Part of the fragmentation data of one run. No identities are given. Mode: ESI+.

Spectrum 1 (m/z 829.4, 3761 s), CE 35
250.2	58
265.1	8
291.1	28
293.2	12
310.3	6
356.2	21
474.2	45
500.2	7
602.1	20
618.7	6
619.3	100
723.4	52
798.4	4
811.3	21

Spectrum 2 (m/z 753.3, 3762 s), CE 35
245.1	4
389.3	14
405.2	39
407.1	72
433.1	3
449.1	18
451.1	100
708.8	9
709.5	46

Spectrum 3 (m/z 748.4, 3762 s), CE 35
304.4	37
339.0	74
393.0	37
405.2	40
412.3	28
503.4	30
532.6	36
559.6	28
572.4	30
586.3	31
670.2	35
714.0	45
722.1	100
731.3	40

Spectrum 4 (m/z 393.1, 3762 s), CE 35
126.9	34
155.0	89
187.0	8
209.3	8
231.0	60
253.1	9
343.3	19
347.5	9
349.1	15
351.1	8
353.8	7
356.9	9
375.1	100
379.3	9

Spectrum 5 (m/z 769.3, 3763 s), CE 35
261.1	8
321.0	7
335.0	4
389.1	24
406.7	5
421.1	31
423.1	8
449.1	4
465.1	45
467.1	100
547.1	3
563.4	14
683.2	4
725.3	98

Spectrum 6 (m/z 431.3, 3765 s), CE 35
173.2	13
189.2	13
229.2	17
255.1	12
257.2	22
267.1	22
283.3	9
285.3	31
351.1	9
367.3	9
369.2	15
377.3	16
395.3	58
413.2	100

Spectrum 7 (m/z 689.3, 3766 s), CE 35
227.2	10
229.3	16
257.2	28
285.2	21
411.4	10
419.1	8
447.2	100
471.3	8
527.2	32
573.6	10
591.3	31
609.1	98
653.3	7
671.2	15

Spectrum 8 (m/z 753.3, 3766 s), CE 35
245.2	2
389.1	12
405.1	35
407.2	73
433.2	5
449.1	17
451.1	100
709.3	63

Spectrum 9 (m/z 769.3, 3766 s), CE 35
260.9	6
320.9	4
334.9	5
371.1	3
389.1	26
406.9	8
421.2	32
423.2	15
465.1	40
467.1	100
563.3	22
724.1	6
725.3	98
751.2	3

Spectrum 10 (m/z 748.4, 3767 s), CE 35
269.3	21
303.4	17
359.4	19
389.1	24
448.2	29
451.1	42
470.4	50
535.1	27
570.1	47
581.5	30
705.2	23
707.3	100
714.5	85
732.3	19

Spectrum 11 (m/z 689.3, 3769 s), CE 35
227.2	15
229.3	37
257.2	30
283.1	24
284.9	19
411.3	8
429.2	15
447.2	90
527.2	26
541.2	9
573.4	23
591.2	10
609.2	100
671.0	13

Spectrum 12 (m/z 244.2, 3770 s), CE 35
226.1	100

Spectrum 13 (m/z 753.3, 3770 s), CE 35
389.2	7
405.2	30
407.2	60
433.3	5
449.2	16
451.2	100
708.6	9
709.5	51

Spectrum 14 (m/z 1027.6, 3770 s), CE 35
420.0	59
423.0	33
546.4	26
557.6	31
627.5	57
654.8	59
658.8	25
719.7	42
844.4	23
872.3	78
922.5	31
993.3	34
994.9	81
995.7	100

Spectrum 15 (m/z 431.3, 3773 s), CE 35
173.1	9
189.2	12
227.1	8
229.2	9
255.3	8
257.2	21
267.2	13
283.3	15
285.2	29
301.2	8
369.3	9
377.4	11
395.3	48
413.1	100

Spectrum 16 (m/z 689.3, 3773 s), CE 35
227.2	12
229.1	19
257.2	25
283.1	21
285.1	18
411.2	10
429.3	14
447.3	62
527.3	12
537.3	9
573.2	9
591.2	13
609.2	100
671.0	9

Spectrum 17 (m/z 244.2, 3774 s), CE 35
226.1	100

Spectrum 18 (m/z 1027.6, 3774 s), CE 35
473.5	30
545.4	34
665.6	24
701.9	36
836.2	22
904.1	40
951.3	42
973.5	38
983.5	24
991.2	29
995.4	76
996.2	22
1002.1	47
1009.4	100

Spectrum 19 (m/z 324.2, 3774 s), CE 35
212.1	3
268.1	100

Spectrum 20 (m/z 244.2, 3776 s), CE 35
226.1	100

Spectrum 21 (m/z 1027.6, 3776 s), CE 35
286.1	15
319.1	9
614.0	9
628.2	12
728.4	15
737.3	46
751.7	7
829.1	22
865.5	9
891.6	10
951.3	18
985.4	9
995.4	100
1009.1	21

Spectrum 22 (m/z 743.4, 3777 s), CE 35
414.9	14
468.1	55
469.3	100
470.3	79
510.4	18
515.2	13
563.3	18
581.4	73
582.2	17
593.0	17
683.6	31
693.2	27
711.5	15
725.1	41

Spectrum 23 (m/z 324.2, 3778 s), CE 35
212.1	4
268.1	100

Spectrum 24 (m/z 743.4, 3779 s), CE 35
270.2	34
321.2	31
372.3	49
399.6	29
419.0	30
453.4	35
468.3	40
470.0	100
581.3	66
617.9	35
699.2	38
707.3	40
710.8	36
725.4	70

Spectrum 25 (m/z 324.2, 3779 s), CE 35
212.0	4
268.1	100

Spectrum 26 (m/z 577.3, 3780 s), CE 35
269.5	13
285.4	16
325.9	12
377.3	12
395.2	28
413.2	15
429.4	12
431.2	62
496.9	12
523.3	33
534.3	20
541.1	23
559.2	100
560.2	21

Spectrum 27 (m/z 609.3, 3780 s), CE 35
233.0	9
249.2	11
283.6	8
339.1	8
396.4	8
447.4	20
493.3	9
519.8	14
547.4	10
565.4	11
573.2	16
590.5	17
591.4	100
600.3	10

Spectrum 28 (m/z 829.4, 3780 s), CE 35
250.1	100
251.1	17
291.2	24
292.3	16
293.2	23
356.2	36
474.1	65
475.3	19
500.3	20
619.3	82
620.3	54
723.4	67
724.4	35
811.4	23

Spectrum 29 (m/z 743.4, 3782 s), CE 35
246.4	41
399.1	46
413.2	34
419.3	28
430.4	43
435.3	35
451.3	33
466.5	49
469.3	38
563.6	73
581.4	100
724.4	30
725.3	55
727.2	89

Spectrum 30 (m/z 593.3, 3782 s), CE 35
239.1	15
285.3	18
310.5	19
327.4	14
395.1	22
411.2	21
413.2	33
429.3	22
447.3	14
549.3	18
557.3	42
566.7	17
575.2	100
576.1	20

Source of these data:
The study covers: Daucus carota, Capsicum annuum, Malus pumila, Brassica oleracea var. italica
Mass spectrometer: LTQ-FT (Thermo Fisher Scientific)
Sample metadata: organism: Capsicum annuum; isolate: KDRI2022_SE62_KP009; tissue: fruit
Study: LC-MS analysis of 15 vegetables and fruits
